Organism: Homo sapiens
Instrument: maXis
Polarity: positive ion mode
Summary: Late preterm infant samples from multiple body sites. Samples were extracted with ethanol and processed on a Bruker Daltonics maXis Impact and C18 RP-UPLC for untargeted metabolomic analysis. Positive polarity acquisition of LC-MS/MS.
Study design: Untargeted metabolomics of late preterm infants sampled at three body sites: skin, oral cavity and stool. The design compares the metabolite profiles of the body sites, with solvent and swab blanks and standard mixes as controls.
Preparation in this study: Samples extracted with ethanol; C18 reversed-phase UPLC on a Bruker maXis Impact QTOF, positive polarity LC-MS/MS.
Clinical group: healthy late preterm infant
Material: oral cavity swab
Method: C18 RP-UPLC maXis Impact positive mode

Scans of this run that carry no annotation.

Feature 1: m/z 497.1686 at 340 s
m/z (Th) = 497.1689,495.2780,383.0956,382.0917,381.0872,305.0934,285.0587,261.1052,234.0793,233.0744,159.1138,157.0827,149.0572,133.0838,125.0912,123.1156,107.0851,105.0331
INTENSITY = 1000,16,17,44,146,23,14,59,29,246,11,14,19,21,13,11,16,13

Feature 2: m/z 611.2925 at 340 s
m/z (Th) = 611.2931,609.3048,437.2073,424.1913,423.1909,399.0627,365.1276,337.0980,267.1531,261.1045,227.1255,213.1037,211.0900,209.1140,197.0773,149.0564,143.1052,125.0949
INTENSITY = 1000,143,57,81,218,57,114,73,48,54,78,54,52,47,62,86,54,47

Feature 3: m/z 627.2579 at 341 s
m/z (Th) = 627.2538,625.2987,624.2924,624.0248,623.3087,457.1652,439.1566,438.2096,437.2019,436.1953,435.1921,407.0466,337.0972,279.2256,227.1222,213.1075,177.1054,133.0837
INTENSITY = 392,385,1000,170,84,134,114,161,95,135,84,191,134,144,219,94,87,96

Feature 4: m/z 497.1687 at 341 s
m/z (Th) = 497.1684,382.0905,381.0874,277.0628,261.1028,234.0781,233.0740
INTENSITY = 1000,76,340,29,21,45,355

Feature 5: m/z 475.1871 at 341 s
m/z (Th) = 475.1937,473.2928,473.2425,429.3279,361.1199,355.1634,257.0988,193.0811,164.0751,163.0719,150.0601,149.0570,149.0220,107.0847,105.0309
INTENSITY = 46,72,94,139,56,55,55,40,51,189,93,1000,64,43,198

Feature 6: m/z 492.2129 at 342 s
m/z (Th) = 489.2657,381.0893,277.0609,233.0764,193.0823,163.0726,150.0593,149.0577,149.0222,129.0504,105.0323
INTENSITY = 48,261,72,202,49,214,92,1000,105,49,194

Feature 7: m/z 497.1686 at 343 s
m/z (Th) = 497.1683,495.2492,409.1128,382.0941,381.0863,375.1350,278.0658,277.0626,261.1060,234.0779,233.0734,161.0342,133.0854,129.0498,105.0335
INTENSITY = 1000,11,11,31,101,64,49,272,69,13,103,12,12,118,17

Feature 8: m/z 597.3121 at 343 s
m/z (Th) = 597.3132,595.3339,438.2111,437.2046,415.2227,410.2133,409.2117,407.0466,388.2333,387.2310,371.2018,227.1229,211.0906,189.1086,183.0959,171.0993,126.0975,125.0936
INTENSITY = 1000,125,14,89,15,49,203,17,11,31,13,55,40,28,19,11,11,19

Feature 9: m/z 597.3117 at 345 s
m/z (Th) = 597.3134,595.3337,438.2050,437.2079,410.2144,409.2134,407.0469,387.2296,371.2050,337.0999,299.1543,285.1162,227.1214,211.0919,189.1075,183.0951,153.0899,125.0946
INTENSITY = 1000,332,29,72,49,244,50,49,50,36,24,30,70,81,23,24,25,41

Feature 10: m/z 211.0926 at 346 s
m/z (Th) = 150.0626,149.0574,106.0363,105.0322,95.0475,77.0384
INTENSITY = 53,459,66,1000,154,92

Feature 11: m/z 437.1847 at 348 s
m/z (Th) = 437.1852,435.2650,407.1693,371.2008,369.1920,351.1766,303.1122,225.0534,215.0167,149.0543,137.0906,135.0753,133.0650,119.0841,109.0620,105.0336,95.0835,81.0635
INTENSITY = 1000,140,12,15,29,17,36,23,18,21,12,13,13,54,13,16,15,12

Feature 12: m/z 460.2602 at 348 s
m/z (Th) = 460.2542,458.3070,458.2796,457.3027,449.2719,387.1982,263.0756,233.0740,151.1075,145.0988,135.0774,133.0628,120.0837,119.0840,107.0829,105.0322
INTENSITY = 129,210,140,536,117,106,191,156,113,111,400,194,107,1000,187,165

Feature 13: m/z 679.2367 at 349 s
m/z (Th) = 677.4353,641.2662,493.2304,438.1880,437.1810,369.1652,367.1393,366.1311,365.1873,365.1280,338.0987,337.2268,337.0977,227.1239
INTENSITY = 48,57,42,71,99,40,43,219,46,1000,113,41,441,61

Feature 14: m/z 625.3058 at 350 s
m/z (Th) = 625.3051,623.0165,622.0156,539.9939,477.9779,438.2079,437.2051,227.1232,211.0900
INTENSITY = 1000,202,815,91,46,61,294,61,77

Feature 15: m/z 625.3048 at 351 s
m/z (Th) = 625.3057,623.0173,622.0144,558.0034,539.9944,477.9775,437.2025
INTENSITY = 230,235,1000,60,105,62,55

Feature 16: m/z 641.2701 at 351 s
m/z (Th) = 641.2682,639.3184,471.1752,454.1765,453.1701,415.1539,337.1003,335.2127,331.1820,295.2214,277.2110,263.0741,227.1226,209.1091,189.1090,171.0989,149.0562,125.0961
INTENSITY = 846,282,322,134,811,87,350,306,101,276,133,224,1000,133,109,168,189,91

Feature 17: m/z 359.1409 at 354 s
m/z (Th) = 281.2042,247.0816,179.0662,164.0764,163.0721,133.0988,122.0277,121.0255,109.0984,107.0827,105.0311
INTENSITY = 60,44,512,138,1000,52,45,827,44,40,896

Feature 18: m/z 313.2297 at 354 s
m/z (Th) = 295.2212,277.2099,179.1399,150.0586,149.0564,147.1134,133.0978,127.1099,123.1143,121.0976,119.0826,109.0997,107.0824,105.0681,105.0311,95.0836,95.0467,81.0689
INTENSITY = 139,99,157,64,1000,84,48,49,55,49,53,47,65,63,423,66,44,71

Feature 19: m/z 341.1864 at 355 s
m/z (Th) = 341.1845,285.1252,164.0746,163.1085,163.0715,149.0568,106.0340,105.0314
INTENSITY = 397,49,52,41,1000,50,63,980

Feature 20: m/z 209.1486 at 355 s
m/z (Th) = 209.1477,197.0074,194.1243,179.1021,149.0565,148.0816,105.0312,95.0482,77.0371
INTENSITY = 195,50,102,90,392,43,1000,116,112

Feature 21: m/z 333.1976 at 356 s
m/z (Th) = 333.1957,247.0798,197.0092,150.0591,149.0565,105.0312
INTENSITY = 67,68,50,125,1000,338

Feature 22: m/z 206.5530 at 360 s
m/z (Th) = 197.0087,180.0012,178.9984,168.9930,160.9870,150.9811,149.0939,132.9694,116.9961,106.0355,105.0322,96.0502,95.0460,91.0534,83.0481,77.0374,56.9657
INTENSITY = 929,115,461,223,203,373,54,134,47,90,1000,66,177,47,53,92,45

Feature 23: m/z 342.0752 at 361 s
m/z (Th) = 283.0200,265.0082,238.9953,230.9899,212.9803,195.0068,194.9705,176.9959,168.9918,163.0727,150.9809,150.0602,149.0565,106.0348,105.0316,95.0476,77.0381
INTENSITY = 221,50,224,87,174,129,46,52,96,62,223,64,638,72,1000,73,46

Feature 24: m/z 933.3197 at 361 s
m/z (Th) = 637.2209,621.2122,620.2143,619.2110,469.0370
INTENSITY = 117,115,355,1000,86

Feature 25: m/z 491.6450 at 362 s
m/z (Th) = 476.0993,475.0956,389.0818,371.0721,335.0924,334.0894,285.0583,267.0481,215.0182,197.0079,150.0598,149.0567,105.0313
INTENSITY = 81,288,99,136,123,1000,91,66,110,76,64,619,393

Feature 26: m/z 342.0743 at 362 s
m/z (Th) = 283.0206,265.0083,238.9942,230.9893,220.9843,212.9798,195.0058,176.9955,168.9904,163.0722,150.9808,150.0591,149.0564,106.0350,105.0314,95.0471,77.0373
INTENSITY = 227,58,224,75,47,194,104,42,97,80,220,60,674,77,1000,71,42

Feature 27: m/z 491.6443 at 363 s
m/z (Th) = 476.0984,475.0952,389.0817,371.0717,335.0912,334.0887,285.0579,267.0479,215.0177,197.0076,178.9970,150.0596,149.0564,105.0312
INTENSITY = 85,307,104,136,115,1000,99,68,122,73,42,73,664,427

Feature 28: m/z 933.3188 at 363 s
m/z (Th) = 637.2194,621.2115,620.2131,619.2100,469.0355
INTENSITY = 114,112,363,1000,88

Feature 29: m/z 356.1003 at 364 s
m/z (Th) = 311.0729,215.0174,197.0066,178.9978,150.0600,149.0561,105.0316
INTENSITY = 51,113,56,43,46,1000,481

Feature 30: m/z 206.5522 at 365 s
m/z (Th) = 197.0079,178.9977,168.9890,160.9870,150.9799,116.9979,106.0354,105.0321,95.0462,77.0371,56.9658
INTENSITY = 687,381,93,152,152,48,88,1000,206,120,49

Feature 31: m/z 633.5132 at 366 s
m/z (Th) = 337.0969,300.2536,299.2503,282.2442,281.2405,264.2339,263.2304,253.2465,245.2201,179.1386,165.1231,155.1398,155.1024,151.1082,150.0594,149.0559,111.1141,97.0989
INTENSITY = 45,47,274,74,395,45,241,49,149,61,51,65,50,49,92,1000,59,62

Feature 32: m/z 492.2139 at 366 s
m/z (Th) = 476.0971,475.0937,389.0808,373.2174,371.0707,335.0908,334.0880,285.0573,267.0480,215.0171,197.0075,150.0593,149.0560,105.0309
INTENSITY = 76,292,97,46,126,106,1000,112,66,105,70,65,657,429

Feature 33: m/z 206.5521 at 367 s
m/z (Th) = 197.0069,178.9976,168.9916,161.9887,160.9873,150.9798,116.9974,107.0477,105.0316,95.0464,77.0369
INTENSITY = 535,342,160,40,238,346,49,49,1000,131,154

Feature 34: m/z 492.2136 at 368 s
m/z (Th) = 476.0961,475.0938,389.0812,371.0707,345.0550,335.0905,334.0880,285.0570,267.0477,215.0169,197.0070,178.9963,150.0591,149.0558,105.0310
INTENSITY = 71,297,121,130,44,113,1000,120,73,121,83,45,68,668,448

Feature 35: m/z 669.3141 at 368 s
m/z (Th) = 669.3126,667.2899,392.2288,391.2273,389.2091,374.2196,373.2167,372.2045,371.2004,355.2056,353.1898,353.0694,337.0952,261.0940,149.0569
INTENSITY = 201,120,95,339,95,214,1000,59,327,123,104,86,99,43,78

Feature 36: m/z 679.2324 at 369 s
m/z (Th) = 677.4280,367.1314,366.1298,365.1260,338.1001,337.0958
INTENSITY = 44,41,213,1000,118,542

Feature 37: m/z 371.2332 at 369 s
m/z (Th) = 371.2351,319.0963,285.0555,263.0724,245.0635,227.1274,227.0543,215.0173,189.1070,171.0954,153.0885,149.0558,125.0922,109.0990,107.0829,105.0318,97.0987,83.0848
INTENSITY = 237,145,128,298,533,85,105,100,315,133,84,1000,459,179,254,310,414,213

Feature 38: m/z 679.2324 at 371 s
m/z (Th) = 387.0635,383.1635,366.1295,365.1260,338.0990,337.0956
INTENSITY = 44,40,204,1000,94,530

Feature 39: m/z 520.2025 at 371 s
m/z (Th) = 193.0799,184.0683,150.0588,149.0557,105.0307
INTENSITY = 67,100,95,1000,128

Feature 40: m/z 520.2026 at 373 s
m/z (Th) = 185.0715,184.0681,150.0587,149.0558,124.9960,105.0303
INTENSITY = 64,1000,51,466,41,53

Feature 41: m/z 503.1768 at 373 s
m/z (Th) = 501.3188,389.1884,373.2133,371.1789,282.0762,150.0593,149.0560,105.0309
INTENSITY = 63,46,62,58,98,123,1000,187

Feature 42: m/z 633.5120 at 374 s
m/z (Th) = 337.0955,300.2545,299.2495,282.2430,281.2404,279.2235,263.2293,253.2455,245.2205,189.1067,179.1385,155.1385,149.0552,141.1242,123.1123,111.1143,109.0983,97.0991
INTENSITY = 136,178,1000,157,720,228,379,194,281,80,93,220,751,221,89,98,92,108

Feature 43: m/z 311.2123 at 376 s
m/z (Th) = 293.2021,247.1985,149.0911,149.0554,140.9898,105.0311
INTENSITY = 145,66,42,1000,67,449

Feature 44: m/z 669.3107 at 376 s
m/z (Th) = 669.3123,667.2917,512.1487,511.1512,391.2244,389.2107,374.2206,373.2151,371.2018,369.1838,355.2048,353.1911,338.1006,337.0951,247.0805,233.0628,229.0685,215.0518
INTENSITY = 207,97,77,322,287,85,290,1000,383,167,147,129,110,588,178,239,81,128

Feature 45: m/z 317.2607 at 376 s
m/z (Th) = 150.0592,149.0556,105.0306
INTENSITY = 113,1000,367

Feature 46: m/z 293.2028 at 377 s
m/z (Th) = 293.2026,267.0516,249.0541,247.0789,233.0639,229.0668,215.0165,211.0054,197.0059,192.9975,178.9956,174.9868,163.1080,156.9781,151.1069,149.0936,105.0312,95.0464
INTENSITY = 624,122,281,261,280,160,1000,140,526,200,422,117,131,148,522,149,380,355

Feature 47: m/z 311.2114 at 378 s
m/z (Th) = 293.2030,215.0180,149.0557,105.0305
INTENSITY = 137,61,1000,456

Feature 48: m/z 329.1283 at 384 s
m/z (Th) = 163.0700,156.1335,150.0587,149.0553,128.1040,119.0455,105.0311
INTENSITY = 254,42,41,1000,45,230,306

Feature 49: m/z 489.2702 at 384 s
m/z (Th) = 487.2910,487.2503,475.0916,444.1335,426.1313,422.1326,421.1173,334.0883,272.1102,271.1085,215.0166,149.0557,147.1146,145.0974,107.0833,105.0297
INTENSITY = 112,63,58,98,62,61,117,115,190,1000,83,147,50,43,51,85

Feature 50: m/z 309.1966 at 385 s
m/z (Th) = 194.1197,193.1166,179.1027,165.0875,123.0401
INTENSITY = 132,1000,57,86,127

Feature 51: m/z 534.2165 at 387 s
m/z (Th) = 193.0803,150.0584,149.0551,105.0303
INTENSITY = 91,110,1000,100

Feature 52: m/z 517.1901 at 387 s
m/z (Th) = 193.0797,150.0585,149.0553,105.0307
INTENSITY = 53,109,1000,116

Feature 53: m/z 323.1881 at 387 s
m/z (Th) = 211.0669,155.0061,136.9957,109.0015
INTENSITY = 41,135,1000,118

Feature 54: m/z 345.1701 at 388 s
m/z (Th) = 345.1698,290.1116,289.1083,285.0349,233.0473,215.0347,164.0753,163.0710,106.0347,105.0304
INTENSITY = 1000,61,536,36,182,68,95,848,70,860

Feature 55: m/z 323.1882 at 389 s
m/z (Th) = 155.0060,136.9957,109.0018
INTENSITY = 134,1000,120

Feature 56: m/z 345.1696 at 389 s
m/z (Th) = 345.1695,289.1096,233.0483,164.0730,163.0707,149.0547,106.0339,105.0305,77.0369
INTENSITY = 414,201,95,110,850,60,110,1000,42

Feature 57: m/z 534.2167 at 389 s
m/z (Th) = 531.3298,227.1197,193.0804,150.0581,149.0551,113.0568,105.0305
INTENSITY = 57,43,73,101,1000,45,91

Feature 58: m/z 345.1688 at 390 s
m/z (Th) = 345.1697,164.0742,163.0706,106.0335,105.0306
INTENSITY = 67,125,769,58,1000

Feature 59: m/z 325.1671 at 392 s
m/z (Th) = 215.0179,213.0452,197.0040,157.9895,156.9850,149.0556,138.9752,136.9956,110.9809,105.0314,98.9816
INTENSITY = 80,70,44,50,1000,46,632,218,185,44,432

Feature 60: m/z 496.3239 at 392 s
m/z (Th) = 496.3247,261.1063,258.1035,185.0706,184.0670,149.0576,124.9957,123.1112,121.0961,105.0321,104.1036,95.0820,86.0939
INTENSITY = 239,48,55,119,1000,52,72,55,41,64,206,46,61

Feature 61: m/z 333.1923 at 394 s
m/z (Th) = 215.0164,150.0586,149.0546,105.0302
INTENSITY = 51,115,1000,328

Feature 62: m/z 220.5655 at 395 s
m/z (Th) = 219.0083,216.0190,215.0155,212.9744,198.0096,197.0058,178.9950,168.9887,160.9867,151.9806,150.9794,148.9834,132.9690,116.9968,106.0344,105.0305,95.0465,77.0361
INTENSITY = 44,78,1000,77,55,626,392,292,143,45,626,60,67,48,92,778,185,113

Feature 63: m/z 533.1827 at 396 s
m/z (Th) = 521.1304,505.1265,504.1237,503.1203,399.0992,363.1183,362.1152,359.0682,215.0150,197.0058,178.9958,164.0737,163.0699,106.0333,105.0301
INTENSITY = 129,69,300,1000,104,106,769,56,111,60,44,82,698,61,819

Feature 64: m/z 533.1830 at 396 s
m/z (Th) = 521.1299,505.1255,504.1237,503.1204,399.0976,363.1181,362.1155,359.0681,215.0161,197.0058,178.9955,164.0738,163.0699,106.0337,105.0300
INTENSITY = 121,62,322,1000,115,73,680,76,149,97,52,87,767,83,984

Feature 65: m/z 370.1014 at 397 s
m/z (Th) = 253.0069,212.9755,209.0172,164.0741,163.0698,150.9775,106.0337,105.0306
INTENSITY = 174,57,77,43,354,63,79,1000

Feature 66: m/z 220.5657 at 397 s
m/z (Th) = 216.0197,215.0159,209.0176,198.0087,197.0053,179.9986,178.9964,172.9852,168.9904,160.9858,151.9770,150.9795,126.9792,116.9966,106.0343,105.0308,95.0455,77.0370
INTENSITY = 77,907,69,66,621,64,337,41,257,199,41,636,42,40,65,1000,142,125

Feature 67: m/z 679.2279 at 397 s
m/z (Th) = 366.1266,365.1233,338.0962,337.0931
INTENSITY = 150,625,210,1000

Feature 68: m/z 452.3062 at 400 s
m/z (Th) = 317.1845,295.0619,261.1262,255.1498,217.0997,173.0750,163.1280,157.0803,156.0690,155.0653,149.0557,145.1180,111.0411,107.0663,105.0298,101.0926,89.0570
INTENSITY = 243,66,81,100,157,161,365,207,62,1000,50,246,128,80,81,82,242

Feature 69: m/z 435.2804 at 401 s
m/z (Th) = 317.1848,255.1528,217.0980,173.0760,163.1278,163.0698,157.0797,156.0689,155.0652,149.0544,145.1181,127.0706,111.0411,107.0664,105.0289,89.0566
INTENSITY = 100,41,54,106,194,48,194,82,1000,52,126,49,147,53,76,179

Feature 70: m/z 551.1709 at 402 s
m/z (Th) = 193.0795,150.0579,149.0547,105.0301
INTENSITY = 66,103,1000,123

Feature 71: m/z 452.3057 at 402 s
m/z (Th) = 331.1384,317.1844,311.0269,295.0634,255.1485,217.0982,173.0749,163.1267,157.0811,156.0680,155.0650,149.0555,145.1180,111.0402,107.0817,107.0682,105.0296,89.0574
INTENSITY = 81,139,88,137,67,135,132,306,220,69,1000,181,211,67,71,82,195,196

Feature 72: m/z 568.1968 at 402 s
m/z (Th) = 193.0794,150.0584,149.0545,105.0304
INTENSITY = 104,100,1000,102

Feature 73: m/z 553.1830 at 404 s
m/z (Th) = 553.1840,334.0867,333.0828,193.0784,163.0699,150.0577,149.0545,105.0298
INTENSITY = 1000,37,236,66,65,74,778,92

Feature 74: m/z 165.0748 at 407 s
m/z (Th) = 106.0341,105.0312,95.0456,77.0363
INTENSITY = 143,1000,318,241
